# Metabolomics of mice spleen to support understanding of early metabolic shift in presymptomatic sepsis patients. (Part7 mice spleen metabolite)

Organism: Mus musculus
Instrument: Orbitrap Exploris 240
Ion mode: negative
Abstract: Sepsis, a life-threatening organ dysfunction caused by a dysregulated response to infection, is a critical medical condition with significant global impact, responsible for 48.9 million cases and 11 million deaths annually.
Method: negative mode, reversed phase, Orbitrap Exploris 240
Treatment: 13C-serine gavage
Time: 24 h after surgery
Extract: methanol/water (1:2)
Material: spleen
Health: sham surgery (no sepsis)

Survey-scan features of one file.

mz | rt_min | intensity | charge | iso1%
262.060 | 4.39 | 5.3e5 | 1 | 11
112.986 | 4.40 | 3.7e6 | - | -
262.087 | 4.40 | 2.8e6 | 1 | 8
244.130 | 4.40 | 1.1e6 | 1 | 10
435.246 | 4.40 | 6.5e5 | - | -
217.119 | 4.41 | 1.8e7 | 1 | 11
267.099 | 4.41 | 3.0e6 | 1 | 13
231.932 | 4.41 | 2.9e6 | - | -
187.942 | 4.41 | 2.4e6 | - | -
180.067 | 4.41 | 2.3e6 | 1 | 10
68.996 | 4.41 | 1.5e6 | 1 | 2
187.109 | 4.41 | 8.8e5 | 1 | 10
215.104 | 4.42 | 6.9e5 | 1 | 11
286.188 | 4.43 | 3.7e6 | 1 | 12
336.168 | 4.43 | 8.2e5 | 1 | 18
381.189 | 4.43 | 6.2e5 | 1 | 18
205.065 | 4.44 | 2.9e6 | 1 | 8
708.380 | 4.44 | 1.2e6 | 2 | 73
231.099 | 4.44 | 7.1e5 | 1 | 9
219.081 | 4.45 | 1.9e6 | 1 | 9
267.146 | 4.46 | 1.5e6 | 1 | 12
308.162 | 4.46 | 1.1e6 | 1 | 16
364.003 | 4.46 | 5.6e5 | 1 | 12
225.897 | 4.49 | 5.3e5 | - | -
346.056 | 4.50 | 7.4e5 | 1 | 11
316.163 | 4.50 | 5.5e5 | 1 | 11
277.086 | 4.51 | 1.4e6 | 1 | 11
247.963 | 4.51 | 1.2e6 | 1 | 7
237.934 | 4.51 | 1.1e6 | 1 | 5
227.905 | 4.51 | 6.8e5 | - | -
611.145 | 4.51 | 6.2e5 | 1 | 27
103.040 | 4.52 | 9.3e5 | 1 | 4
151.026 | 4.55 | 1.3e7 | 1 | 6
245.114 | 4.55 | 3.7e6 | 1 | 11
265.019 | 4.55 | 8.5e5 | 1 | 8
258.146 | 4.59 | 3.9e6 | 1 | 11
295.094 | 4.59 | 2.9e6 | 1 | 13
308.125 | 4.59 | 7.3e5 | - | -
759.439 | 4.59 | 5.9e5 | 1 | 36
231.135 | 4.60 | 1.1e7 | 1 | 10
475.205 | 4.60 | 9.7e6 | 1 | 22
281.114 | 4.60 | 1.5e6 | 1 | 13
525.184 | 4.60 | 1.3e6 | 1 | 29
202.079 | 4.60 | 8.4e5 | 1 | 14
187.109 | 4.60 | 7.8e5 | 1 | 7
243.062 | 4.61 | 2.1e7 | 1 | 11
357.055 | 4.61 | 1.2e7 | 1 | 13
279.039 | 4.61 | 1.1e7 | 1 | 11
112.986 | 4.61 | 7.4e6 | 1 | 2
289.068 | 4.61 | 3.2e6 | 1 | 11
306.058 | 4.61 | 2.0e6 | 1 | 13
200.056 | 4.61 | 6.4e5 | 1 | 9
342.987 | 4.61 | 5.6e5 | - | -
219.081 | 4.62 | 1.9e6 | 1 | 10
463.151 | 4.62 | 1.7e6 | 1 | 21
387.985 | 4.62 | 1.1e6 | 1 | 12
336.060 | 4.62 | 6.5e5 | - | -
377.956 | 4.62 | 5.3e5 | 1 | 10
367.927 | 4.62 | 5.2e5 | 1 | 14
330.061 | 4.64 | 2.0e6 | 1 | 10
245.114 | 4.65 | 5.3e6 | 1 | 11
276.102 | 4.65 | 6.5e5 | 1 | 11
336.168 | 4.66 | 1.0e6 | 1 | 15
258.146 | 4.67 | 3.3e6 | 1 | 12
622.380 | 4.67 | 1.1e6 | 1 | 30
765.894 | 4.68 | 1.0e6 | 2 | 84
263.071 | 4.70 | 5.3e5 | - | -
320.065 | 4.71 | 1.3e7 | 1 | 11
419.990 | 4.71 | 6.0e5 | 1 | 17
641.138 | 4.71 | 5.7e5 | - | -
258.182 | 4.72 | 1.5e6 | 1 | 13
793.433 | 4.72 | 5.3e5 | 2 | 77
566.306 | 4.74 | 1.4e6 | 1 | 27
249.091 | 4.74 | 9.0e5 | - | -
231.135 | 4.75 | 9.1e6 | 1 | 11
292.167 | 4.75 | 3.0e6 | 1 | 15
376.057 | 4.75 | 1.2e6 | 1 | 16
366.029 | 4.75 | 1.1e6 | 1 | 11
187.109 | 4.75 | 7.7e5 | - | -
356.000 | 4.75 | 6.9e5 | 1 | 24
321.049 | 4.79 | 2.5e6 | 1 | 12
301.131 | 4.79 | 6.2e5 | 1 | 24
337.044 | 4.80 | 8.2e5 | 1 | 12
309.109 | 4.85 | 9.2e5 | 1 | 14
231.099 | 4.85 | 5.1e5 | 1 | 9
277.086 | 4.86 | 5.2e5 | 1 | 12
235.926 | 4.87 | 1.6e6 | 1 | 4
145.931 | 4.87 | 1.4e6 | 1 | 2
461.227 | 4.87 | 1.2e6 | 1 | 22
304.151 | 4.87 | 7.2e5 | - | -
225.897 | 4.89 | 8.7e5 | 1 | 4
135.902 | 4.89 | 7.3e5 | 1 | 3
259.130 | 4.93 | 3.5e6 | 1 | 11
341.060 | 4.93 | 2.2e6 | 1 | 12
227.067 | 4.93 | 1.2e6 | 1 | 10
371.990 | 4.93 | 1.2e6 | 1 | 14
263.044 | 4.93 | 9.1e5 | 1 | 9
361.961 | 4.93 | 8.7e5 | 1 | 13
273.073 | 4.93 | 6.0e5 | - | -
580.322 | 4.94 | 1.6e6 | 1 | 29
626.327 | 4.94 | 1.2e6 | 1 | 34
251.104 | 4.94 | 1.2e6 | 1 | 13
616.298 | 4.94 | 1.0e6 | 1 | 32
357.251 | 4.94 | 6.6e5 | 1 | 20
469.206 | 4.95 | 6.4e5 | 1 | 21
237.088 | 4.99 | 3.7e6 | 1 | 12
289.104 | 4.99 | 5.0e5 | - | -
201.124 | 5.00 | 5.6e6 | 1 | 10
346.047 | 5.00 | 1.2e6 | 1 | 13
320.092 | 5.00 | 8.8e5 | 1 | 13
261.109 | 5.00 | 7.4e5 | - | -
336.018 | 5.00 | 7.3e5 | - | -
334.081 | 5.00 | 6.5e5 | 1 | 11
286.189 | 5.02 | 4.5e6 | 1 | 11
324.168 | 5.03 | 6.2e5 | - | -
259.130 | 5.04 | 4.7e6 | 1 | 12
267.073 | 5.05 | 2.1e7 | 1 | 12
381.066 | 5.05 | 5.7e6 | 1 | 14
320.173 | 5.05 | 3.0e6 | 1 | 15
535.155 | 5.05 | 1.7e6 | 1 | 29
325.108 | 5.05 | 1.6e6 | 1 | 12
330.069 | 5.05 | 1.2e6 | 1 | 12
303.050 | 5.05 | 9.9e5 | 1 | 10
237.092 | 5.06 | 5.5e5 | - | -
272.162 | 5.08 | 7.1e5 | 1 | 12
225.897 | 5.08 | 5.2e5 | - | -
267.099 | 5.10 | 8.0e5 | 1 | 13
396.077 | 5.10 | 6.2e5 | - | -
282.084 | 5.12 | 3.4e6 | 1 | 12
187.109 | 5.12 | 2.6e6 | 1 | 9
201.124 | 5.13 | 6.7e6 | 1 | 9
330.167 | 5.13 | 2.0e6 | 1 | 14
492.145 | 5.13 | 5.4e5 | - | -
346.047 | 5.14 | 1.2e6 | 1 | 12
336.018 | 5.14 | 8.5e5 | - | -
325.990 | 5.14 | 5.6e5 | - | -
278.115 | 5.15 | 2.7e6 | 1 | 13
237.088 | 5.15 | 6.6e5 | 1 | 11
294.110 | 5.16 | 6.3e5 | 1 | 15
251.079 | 5.18 | 2.3e7 | 1 | 11
310.117 | 5.18 | 1.1e6 | 1 | 11
274.141 | 5.18 | 1.1e6 | 1 | 9
206.973 | 5.18 | 8.7e5 | 1 | 6
178.978 | 5.18 | 8.4e5 | - | -
365.071 | 5.18 | 7.8e5 | 1 | 12
396.001 | 5.18 | 7.8e5 | - | -
471.294 | 5.18 | 7.7e5 | 1 | 22
375.943 | 5.18 | 6.5e5 | 1 | 15
388.134 | 5.18 | 5.3e5 | - | -
360.071 | 5.22 | 2.1e6 | 1 | 11
187.109 | 5.24 | 7.7e6 | 1 | 9
332.031 | 5.24 | 9.2e5 | 1 | 10
464.113 | 5.24 | 8.4e5 | - | -
311.974 | 5.24 | 7.3e5 | - | -
322.003 | 5.24 | 6.8e5 | 1 | 10
454.206 | 5.25 | 7.3e5 | - | -
266.089 | 5.26 | 1.8e7 | 1 | 11
533.187 | 5.26 | 2.0e6 | 1 | 26
380.082 | 5.26 | 1.3e6 | 1 | 10
281.114 | 5.26 | 9.9e5 | 1 | 14
302.066 | 5.26 | 5.7e5 | 1 | 6
412.020 | 5.26 | 5.1e5 | 1 | 14
251.104 | 5.29 | 2.4e6 | 1 | 13
215.140 | 5.31 | 1.4e7 | 1 | 10
350.034 | 5.31 | 1.3e6 | 1 | 12
530.205 | 5.31 | 1.1e6 | - | -
520.177 | 5.31 | 1.1e6 | - | -
431.288 | 5.31 | 8.5e5 | - | -
340.005 | 5.31 | 6.8e5 | - | -
328.152 | 5.34 | 1.1e6 | 1 | 17
283.068 | 5.34 | 8.4e5 | 1 | 11
344.076 | 5.35 | 2.3e7 | 1 | 12
360.072 | 5.35 | 2.7e6 | - | -
689.161 | 5.35 | 1.7e6 | - | -
637.215 | 5.35 | 1.3e6 | 1 | 29
309.109 | 5.35 | 8.8e5 | 1 | 16
444.002 | 5.35 | 7.2e5 | 1 | 17
628.153 | 5.35 | 6.9e5 | - | -
295.094 | 5.35 | 6.6e5 | 1 | 11
488.999 | 5.35 | 5.8e5 | 1 | 17
414.272 | 5.35 | 5.1e5 | 1 | 19
292.130 | 5.36 | 5.0e6 | 1 | 15
289.104 | 5.36 | 1.2e6 | 1 | 13
475.243 | 5.37 | 1.1e6 | 1 | 23
536.788 | 5.38 | 1.2e6 | 2 | 54
380.082 | 5.38 | 8.4e5 | 1 | 12
312.095 | 5.38 | 5.8e5 | - | -
292.167 | 5.39 | 9.7e5 | 1 | 18
225.897 | 5.40 | 7.0e5 | 1 | 4
135.902 | 5.40 | 6.0e5 | - | -
283.068 | 5.41 | 5.7e5 | - | -
265.119 | 5.42 | 2.8e6 | 1 | 14
226.120 | 5.42 | 5.3e5 | - | -
389.984 | 5.42 | 5.0e5 | 1 | 21
335.065 | 5.44 | 2.7e6 | 1 | 13
296.100 | 5.45 | 1.5e6 | 1 | 11
395.017 | 5.45 | 1.3e6 | 1 | 17
384.988 | 5.45 | 8.5e5 | 1 | 15
279.099 | 5.46 | 6.2e6 | 1 | 14
336.157 | 5.46 | 1.4e6 | 1 | 17
286.071 | 5.46 | 6.0e5 | 1 | 12
213.088 | 5.47 | 5.8e5 | - | -
245.114 | 5.47 | 5.0e5 | - | -
375.977 | 5.50 | 9.6e5 | 1 | 14
286.177 | 5.50 | 8.2e5 | - | -
217.119 | 5.51 | 1.5e6 | 1 | 8
172.122 | 5.51 | 1.5e6 | 1 | 8
129.019 | 5.51 | 1.2e6 | - | -
513.129 | 5.51 | 9.5e5 | 1 | 26
459.210 | 5.51 | 6.1e5 | - | -
445.176 | 5.51 | 5.0e5 | - | -
241.083 | 5.52 | 5.0e7 | 1 | 11
287.088 | 5.52 | 3.2e7 | 1 | 12
277.060 | 5.52 | 2.7e7 | 1 | 11
112.986 | 5.52 | 1.2e7 | 1 | 2
355.076 | 5.52 | 9.3e6 | 1 | 14
304.079 | 5.52 | 1.6e6 | 1 | 12
202.079 | 5.52 | 1.1e6 | 1 | 16
414.212 | 5.52 | 1.0e6 | 1 | 18
318.052 | 5.52 | 8.1e5 | 1 | 17
357.052 | 5.52 | 6.6e5 | 1 | 14
125.036 | 5.52 | 5.1e5 | - | -
386.005 | 5.53 | 1.5e6 | 1 | 13
365.948 | 5.53 | 5.2e5 | 1 | 16
320.173 | 5.55 | 9.0e5 | - | -
406.162 | 5.56 | 1.7e6 | 1 | 25
505.079 | 5.56 | 1.1e6 | 1 | 26
624.153 | 5.56 | 6.0e5 | 1 | 38
164.072 | 5.57 | 4.7e6 | 1 | 10
231.932 | 5.57 | 2.8e6 | - | -
187.942 | 5.57 | 2.5e6 | - | -
429.074 | 5.57 | 1.8e6 | 1 | 21
593.147 | 5.57 | 1.7e6 | 1 | 33
310.002 | 5.57 | 1.2e6 | 1 | 16
547.141 | 5.57 | 8.6e5 | 1 | 42
445.120 | 5.57 | 7.4e5 | 1 | 19
147.045 | 5.57 | 6.1e5 | - | -
351.005 | 5.57 | 6.0e5 | - | -
247.112 | 5.58 | 1.3e7 | 1 | 11
489.203 | 5.58 | 3.3e6 | 1 | 23
428.068 | 5.58 | 2.9e6 | - | -
474.073 | 5.58 | 1.3e6 | 1 | 23
630.182 | 5.58 | 9.8e5 | - | -
713.223 | 5.58 | 6.0e5 | 1 | 31
244.130 | 5.58 | 5.5e5 | 1 | 12
299.973 | 5.58 | 5.3e5 | 1 | 13
511.108 | 5.59 | 1.5e6 | 1 | 26
495.232 | 5.59 | 9.0e5 | 1 | 27
521.286 | 5.60 | 1.4e6 | 1 | 27
392.035 | 5.60 | 9.9e5 | 1 | 13
308.994 | 5.60 | 9.0e5 | - | -
548.305 | 5.60 | 7.1e5 | 1 | 25
382.006 | 5.60 | 6.0e5 | 1 | 13
485.310 | 5.60 | 5.8e5 | 1 | 27
531.315 | 5.60 | 5.8e5 | 1 | 27
286.177 | 5.61 | 2.1e6 | 1 | 12
145.931 | 5.61 | 1.1e6 | 1 | 3
599.303 | 5.61 | 6.6e5 | 1 | 30
400.170 | 5.61 | 5.1e5 | - | -
258.146 | 5.62 | 5.8e5 | 1 | 12
201.124 | 5.63 | 2.9e6 | 1 | 10
346.047 | 5.63 | 5.1e5 | 1 | 13
293.114 | 5.66 | 2.6e6 | 1 | 15
279.135 | 5.67 | 3.5e6 | 1 | 16
407.194 | 5.67 | 8.1e5 | 1 | 23
217.119 | 5.68 | 1.6e7 | 1 | 11
435.246 | 5.68 | 1.3e6 | - | -
187.109 | 5.68 | 1.3e6 | 1 | 7
331.112 | 5.68 | 7.5e5 | 1 | 13
497.262 | 5.68 | 6.2e5 | - | -
316.036 | 5.69 | 6.1e5 | - | -
231.135 | 5.72 | 1.2e6 | 1 | 10
541.263 | 5.72 | 5.1e5 | 1 | 30
244.130 | 5.73 | 5.6e6 | 1 | 10
225.897 | 5.75 | 5.2e5 | 1 | 4
279.135 | 5.77 | 1.1e6 | 1 | 16
273.109 | 5.77 | 9.0e5 | 1 | 14
259.130 | 5.78 | 2.5e6 | 1 | 12
277.119 | 5.78 | 1.1e6 | 1 | 14
218.103 | 5.79 | 6.2e6 | 1 | 10
258.146 | 5.79 | 5.2e6 | 1 | 11
332.096 | 5.79 | 1.8e6 | 1 | 12
437.214 | 5.79 | 7.6e5 | - | -
235.109 | 5.80 | 6.3e6 | 1 | 12
380.031 | 5.80 | 1.1e6 | 1 | 16
370.002 | 5.80 | 5.9e5 | 1 | 20
247.112 | 5.81 | 1.4e6 | 1 | 11
382.101 | 5.81 | 6.9e5 | 1 | 17
187.109 | 5.83 | 4.3e6 | 1 | 9
221.093 | 5.84 | 6.2e6 | 1 | 11
245.114 | 5.84 | 1.5e6 | 1 | 12
284.162 | 5.84 | 8.0e5 | 1 | 12
227.104 | 5.84 | 6.0e5 | - | -
201.124 | 5.85 | 4.9e7 | 1 | 10
403.256 | 5.85 | 3.7e6 | 1 | 18
492.145 | 5.85 | 2.9e6 | 1 | 27
502.174 | 5.85 | 2.4e6 | 1 | 27
658.300 | 5.85 | 2.0e6 | 1 | 37
202.079 | 5.85 | 9.2e5 | 1 | 12
325.989 | 5.85 | 7.4e5 | - | -
512.113 | 5.85 | 6.7e5 | 1 | 27
423.225 | 5.85 | 6.3e5 | 1 | 23
456.168 | 5.85 | 5.7e5 | - | -
327.986 | 5.85 | 5.1e5 | - | -
346.047 | 5.87 | 2.6e6 | 1 | 11
336.018 | 5.87 | 1.4e6 | 1 | 12
301.049 | 5.87 | 6.4e5 | 1 | 12
231.135 | 5.88 | 1.2e7 | 1 | 11
433.267 | 5.88 | 1.1e6 | - | -
486.179 | 5.88 | 8.4e5 | 1 | 27
522.156 | 5.88 | 6.3e5 | - | -
463.278 | 5.89 | 8.4e5 | - | -
330.052 | 5.89 | 8.1e5 | - | -
304.130 | 5.89 | 7.7e5 | 1 | 15
320.023 | 5.89 | 6.5e5 | - | -
345.128 | 5.89 | 6.4e5 | 1 | 17
471.208 | 5.90 | 9.9e5 | 1 | 21
393.191 | 5.90 | 7.4e5 | 1 | 19
318.110 | 5.91 | 8.3e5 | 1 | 13
225.897 | 5.92 | 6.2e5 | 1 | 4
135.902 | 5.92 | 5.8e5 | - | -
178.978 | 5.92 | 5.4e5 | 1 | 5
374.078 | 5.94 | 1.1e6 | 1 | 14
364.049 | 5.94 | 8.7e5 | - | -
229.156 | 5.95 | 5.9e6 | 1 | 12
286.177 | 5.95 | 5.6e5 | 1 | 15
259.130 | 5.98 | 2.0e7 | 1 | 12
373.123 | 5.98 | 9.2e5 | 1 | 11
241.119 | 5.98 | 8.1e5 | 1 | 11
330.204 | 5.99 | 1.0e6 | 1 | 17
245.114 | 6.01 | 6.7e6 | 1 | 11
227.104 | 6.01 | 5.5e6 | 1 | 11
359.107 | 6.01 | 6.7e5 | - | -
130.087 | 6.01 | 6.1e5 | - | -
332.125 | 6.02 | 7.8e5 | 1 | 18
706.390 | 6.02 | 6.2e5 | 1 | 37
300.193 | 6.02 | 5.7e5 | 1 | 16
233.096 | 6.05 | 5.5e6 | 1 | 10
293.151 | 6.05 | 9.0e5 | 1 | 16
347.089 | 6.05 | 5.0e5 | - | -
251.104 | 6.06 | 8.4e6 | 1 | 14
278.115 | 6.09 | 2.4e6 | 1 | 14
330.204 | 6.11 | 2.5e6 | 1 | 16
292.130 | 6.11 | 1.5e6 | 1 | 13
261.128 | 6.13 | 3.5e6 | 1 | 12
221.093 | 6.13 | 1.5e6 | 1 | 11
406.050 | 6.13 | 5.9e5 | - | -
676.332 | 6.13 | 5.8e5 | 1 | 36
555.279 | 6.14 | 8.0e5 | - | -
274.120 | 6.14 | 5.4e5 | - | -
261.092 | 6.14 | 5.1e5 | - | -
229.156 | 6.15 | 1.5e7 | 1 | 13
260.104 | 6.15 | 5.1e6 | 1 | 13
459.319 | 6.15 | 1.8e6 | 1 | 25
227.140 | 6.15 | 1.8e6 | 1 | 13
203.083 | 6.15 | 1.4e6 | 1 | 9
293.151 | 6.15 | 7.4e5 | 1 | 18
490.267 | 6.15 | 6.8e5 | - | -
68.996 | 6.16 | 1.6e6 | 1 | 1
374.078 | 6.16 | 5.7e5 | 1 | 19
235.109 | 6.19 | 9.9e6 | 1 | 13
190.054 | 6.19 | 9.8e6 | 1 | 7
427.220 | 6.19 | 6.1e5 | 1 | 20
456.181 | 6.19 | 5.9e5 | - | -
265.119 | 6.20 | 9.7e6 | 1 | 14
380.031 | 6.20 | 9.4e5 | 1 | 17
379.112 | 6.20 | 6.1e5 | 1 | 13
364.036 | 6.20 | 5.8e5 | 1 | 36
293.114 | 6.25 | 2.9e6 | 1 | 15
279.099 | 6.28 | 3.0e6 | 1 | 15
261.088 | 6.28 | 2.1e6 | 1 | 14
229.156 | 6.32 | 5.1e7 | 1 | 12
459.319 | 6.32 | 9.3e6 | 1 | 24
374.078 | 6.32 | 3.4e6 | 1 | 17
558.236 | 6.32 | 3.0e6 | 1 | 30
742.394 | 6.32 | 2.6e6 | 1 | 41
548.207 | 6.32 | 2.5e6 | 1 | 32
364.049 | 6.32 | 1.9e6 | 1 | 14
366.215 | 6.32 | 1.4e6 | 1 | 18
329.081 | 6.32 | 8.4e5 | 1 | 15
202.079 | 6.32 | 7.8e5 | 1 | 14
354.020 | 6.32 | 6.5e5 | - | -
297.143 | 6.32 | 5.6e5 | 1 | 11
343.148 | 6.32 | 5.1e5 | 1 | 13
293.151 | 6.33 | 1.1e6 | 1 | 17
267.081 | 6.34 | 5.7e5 | 1 | 14
290.115 | 6.35 | 5.8e5 | 1 | 16
263.140 | 6.37 | 2.7e6 | 1 | 16
317.126 | 6.37 | 7.4e5 | 1 | 16
327.135 | 6.39 | 7.6e5 | 1 | 21
274.120 | 6.41 | 1.4e6 | 1 | 13
391.116 | 6.42 | 2.2e6 | 1 | 15
261.128 | 6.42 | 1.2e6 | 1 | 11
277.123 | 6.42 | 1.1e6 | 1 | 14
313.100 | 6.42 | 7.9e5 | 1 | 13
304.130 | 6.42 | 5.6e5 | 1 | 16
340.118 | 6.42 | 5.3e5 | - | -
293.151 | 6.44 | 4.5e6 | 1 | 16
407.144 | 6.44 | 5.6e5 | - | -
243.171 | 6.47 | 2.3e6 | 1 | 12
